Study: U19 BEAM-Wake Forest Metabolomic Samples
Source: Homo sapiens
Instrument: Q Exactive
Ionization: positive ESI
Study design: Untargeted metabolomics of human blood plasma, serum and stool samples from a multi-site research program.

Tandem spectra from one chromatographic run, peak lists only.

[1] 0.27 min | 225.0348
mz 62.9821 | rel 3.9
mz 90.9767 | rel 6.3
mz 96.9219 | rel 3.0
mz 98.9189 | rel 3.6
mz 104.9925 | rel 100.0
mz 105.9957 | rel 2.4
mz 114.0664 | rel 85.1
mz 116.9925 | rel 17.1
mz 135.0032 | rel 6.4
mz 165.0136 | rel 2.1

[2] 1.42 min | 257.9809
mz 62.9822 | rel 21.9
mz 125.9360 | rel 9.5
mz 166.0242 | rel 7.4
mz 167.0730 | rel 14.9
mz 168.0772 | rel 2.8
mz 182.0969 | rel 100.0
mz 183.1003 | rel 29.1
mz 184.1036 | rel 2.9
mz 194.0194 | rel 31.5
mz 195.0227 | rel 3.1
mz 257.9808 | rel 11.7

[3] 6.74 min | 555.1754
mz 59.0497 | rel 3.4
mz 64.9780 | rel 2.0
mz 67.0546 | rel 2.8
mz 69.0703 | rel 3.8
mz 80.9481 | rel 5.4
mz 81.0702 | rel 3.4
mz 83.0857 | rel 2.0
mz 90.9768 | rel 7.3
mz 91.8874 | rel 2.5
mz 91.8901 | rel 3.4
mz 93.0699 | rel 2.7
mz 95.0856 | rel 4.4
mz 101.0601 | rel 3.3
mz 107.0856 | rel 2.1
mz 109.1014 | rel 2.5
mz 119.0855 | rel 2.1
mz 133.1015 | rel 2.1
mz 135.1171 | rel 3.1
mz 158.9643 | rel 4.8
mz 216.9230 | rel 8.6
mz 226.9515 | rel 5.6
mz 279.2321 | rel 5.2
mz 292.0410 | rel 2.2
mz 311.2953 | rel 11.0
mz 333.0800 | rel 7.7
mz 361.2326 | rel 6.3
mz 404.1378 | rel 2.2
mz 404.1658 | rel 100.0
mz 404.1933 | rel 2.5
mz 405.1694 | rel 34.7
mz 406.1670 | rel 3.1
mz 483.0810 | rel 2.8
mz 503.4066 | rel 2.1
mz 555.1749 | rel 49.2

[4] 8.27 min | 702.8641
mz 90.9767 | rel 48.9
mz 158.9642 | rel 52.9
mz 226.9517 | rel 100.0
mz 227.9546 | rel 3.1
mz 294.9391 | rel 3.5
mz 362.9268 | rel 13.8

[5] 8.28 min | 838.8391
mz 90.9767 | rel 42.6
mz 91.8898 | rel 2.7
mz 158.9642 | rel 53.4
mz 226.9517 | rel 100.0
mz 227.9551 | rel 3.8
mz 294.9389 | rel 2.9
mz 362.9266 | rel 14.1
mz 430.9142 | rel 6.3

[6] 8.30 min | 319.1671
mz 53.0191 | rel 1.2
mz 64.9778 | rel 4.0
mz 90.9767 | rel 17.8
mz 91.8872 | rel 4.2
mz 91.8903 | rel 5.1
mz 122.0454 | rel 1.5
mz 161.8969 | rel 1.9
mz 173.0336 | rel 1.6
mz 182.8950 | rel 1.9
mz 184.8894 | rel 59.0
mz 207.0370 | rel 1.6
mz 215.9928 | rel 1.6
mz 222.9204 | rel 2.1
mz 237.1133 | rel 1.8
mz 250.9153 | rel 3.5
mz 252.8765 | rel 4.7
mz 307.7791 | rel 1.8
mz 319.1668 | rel 100.0

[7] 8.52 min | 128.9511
mz 77.0013 | rel 2.0
mz 77.9990 | rel 32.6
mz 86.0065 | rel 7.1
mz 87.0041 | rel 100.0
mz 96.0094 | rel 4.8
mz 111.9685 | rel 4.2
mz 112.9669 | rel 2.0
mz 113.9639 | rel 56.2
